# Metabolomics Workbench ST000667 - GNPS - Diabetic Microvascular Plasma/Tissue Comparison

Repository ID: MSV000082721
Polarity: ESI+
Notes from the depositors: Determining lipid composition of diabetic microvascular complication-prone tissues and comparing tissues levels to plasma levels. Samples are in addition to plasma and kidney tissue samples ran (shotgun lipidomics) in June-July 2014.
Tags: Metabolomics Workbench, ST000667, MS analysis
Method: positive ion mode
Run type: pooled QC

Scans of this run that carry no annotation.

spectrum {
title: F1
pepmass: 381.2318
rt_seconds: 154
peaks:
339.217=33
321.211=100
319.195=4
301.029=3
298.959=3
260.982=3
260.959=6
240.987=2
238.999=6
172.942=8
}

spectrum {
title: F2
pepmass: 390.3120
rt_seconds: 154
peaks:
390.311=42
372.055=45
355.072=40
336.327=52
319.305=29
301.284=21
196.039=92
195.036=100
117.970=14
116.969=49
}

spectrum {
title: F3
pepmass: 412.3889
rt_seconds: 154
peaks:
412.393=100
395.364=7
395.258=7
376.319=87
293.009=9
232.980=9
218.043=5
218.023=42
217.020=31
59.063=58
}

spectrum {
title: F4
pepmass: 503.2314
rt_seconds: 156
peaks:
503.230=63
443.033=8
433.150=27
377.092=100
377.067=15
321.026=63
195.033=13
147.020=32
}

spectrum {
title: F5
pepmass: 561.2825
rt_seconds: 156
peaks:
561.285=100
501.156=1
455.175=2
59.062=17
}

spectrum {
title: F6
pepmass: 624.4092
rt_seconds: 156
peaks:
564.180=51
283.273=6
59.063=100
}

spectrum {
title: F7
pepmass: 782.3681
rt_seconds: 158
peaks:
782.378=74
765.373=35
722.287=53
660.308=19
659.293=42
654.328=54
637.304=76
588.342=100
504.158=16
217.018=67
}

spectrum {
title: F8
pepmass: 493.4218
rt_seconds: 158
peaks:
493.421=100
476.304=17
458.170=11
420.238=8
364.167=15
363.167=5
313.208=6
308.108=10
195.034=6
59.063=18
}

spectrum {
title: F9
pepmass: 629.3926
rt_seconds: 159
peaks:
629.391=100
612.361=5
611.382=8
545.381=11
545.338=36
509.191=7
495.164=23
416.257=8
195.033=91
116.968=15
}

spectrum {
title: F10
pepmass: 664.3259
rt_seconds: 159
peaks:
664.322=100
659.289=42
659.265=7
629.117=8
551.077=14
446.161=51
401.000=13
335.147=15
317.137=12
219.169=14
}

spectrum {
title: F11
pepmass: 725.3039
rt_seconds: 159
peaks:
725.305=63
695.302=33
694.801=10
686.789=10
686.291=13
665.334=23
638.308=23
637.312=36
581.244=27
195.036=100
}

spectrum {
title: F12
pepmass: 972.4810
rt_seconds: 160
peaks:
972.484=17
654.332=27
637.305=100
581.242=17
525.180=2
}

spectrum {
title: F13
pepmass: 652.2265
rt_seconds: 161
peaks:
644.304=4
637.282=6
635.284=100
}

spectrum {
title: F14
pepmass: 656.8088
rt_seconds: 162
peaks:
656.810=4
639.312=100
638.308=3
637.306=20
583.250=44
582.245=12
581.244=8
527.185=11
526.185=5
525.180=2
}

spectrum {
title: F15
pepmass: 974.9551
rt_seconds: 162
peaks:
974.964=63
659.287=61
656.340=5
655.340=6
654.333=19
640.317=8
639.312=19
638.306=25
637.306=100
581.242=15
}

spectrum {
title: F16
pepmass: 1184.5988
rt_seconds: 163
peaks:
1184.599=38
654.331=2
637.307=7
548.301=11
531.276=100
411.181=3
397.202=5
119.086=3
}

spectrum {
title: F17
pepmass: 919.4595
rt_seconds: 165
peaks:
919.471=3
654.330=16
638.309=44
637.305=100
582.245=11
581.242=23
548.298=7
531.274=62
397.202=4
119.086=3
}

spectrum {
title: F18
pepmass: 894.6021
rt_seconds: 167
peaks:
894.608=22
548.288=2
531.272=22
397.205=2
364.343=100
347.317=50
151.097=44
119.084=2
}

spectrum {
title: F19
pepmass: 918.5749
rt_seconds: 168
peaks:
918.577=64
901.378=4
637.305=100
617.994=7
581.248=29
531.285=3
525.180=4
282.282=4
}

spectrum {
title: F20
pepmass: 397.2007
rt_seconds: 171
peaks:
397.199=100
277.027=9
263.129=18
256.962=23
216.950=8
149.021=6
135.079=6
133.067=6
119.086=58
91.056=6
}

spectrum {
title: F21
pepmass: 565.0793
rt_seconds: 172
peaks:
565.085=14
505.284=5
504.277=5
371.054=100
353.053=3
329.008=16
310.994=6
294.998=3
195.036=26
116.966=3
}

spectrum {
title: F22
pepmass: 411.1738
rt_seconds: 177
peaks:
394.223=4
393.384=6
322.309=9
311.019=5
293.008=5
250.997=3
232.981=4
217.017=100
149.022=5
133.064=8
}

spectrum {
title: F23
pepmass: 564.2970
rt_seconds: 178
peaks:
564.297=47
547.318=3
522.290=8
504.276=100
479.244=5
461.232=30
443.222=46
161.961=2
}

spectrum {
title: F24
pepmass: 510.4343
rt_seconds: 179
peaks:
510.436=70
493.410=18
475.340=4
449.240=100
297.198=8
283.173=43
184.072=6
167.979=14
133.092=12
89.058=5
}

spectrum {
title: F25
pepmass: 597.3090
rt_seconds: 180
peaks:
597.307=100
595.408=1
562.141=1
537.294=2
455.139=2
60.067=1
59.063=46
}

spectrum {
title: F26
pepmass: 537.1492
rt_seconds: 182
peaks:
504.108=8
481.160=15
415.040=9
371.102=93
355.070=100
285.009=10
281.052=27
267.000=22
223.064=23
207.033=8
}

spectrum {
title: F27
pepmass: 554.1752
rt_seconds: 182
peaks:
554.176=19
537.148=11
371.102=95
355.071=100
297.083=10
285.009=9
281.052=32
267.000=24
223.064=44
207.033=11
}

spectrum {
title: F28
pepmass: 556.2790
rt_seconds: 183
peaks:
373.100=100
372.102=28
371.101=39
357.069=81
356.071=22
355.070=30
283.049=19
268.996=16
225.061=21
223.064=26
}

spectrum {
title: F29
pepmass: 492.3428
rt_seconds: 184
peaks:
492.345=100
475.298=30
474.322=6
419.234=19
385.122=4
363.174=26
338.340=12
320.331=21
307.111=11
251.048=7
}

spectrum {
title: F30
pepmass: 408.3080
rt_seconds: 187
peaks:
408.307=100
406.292=35
391.345=11
362.302=30
266.169=37
250.176=100
221.173=67
195.121=11
178.120=13
81.020=9
}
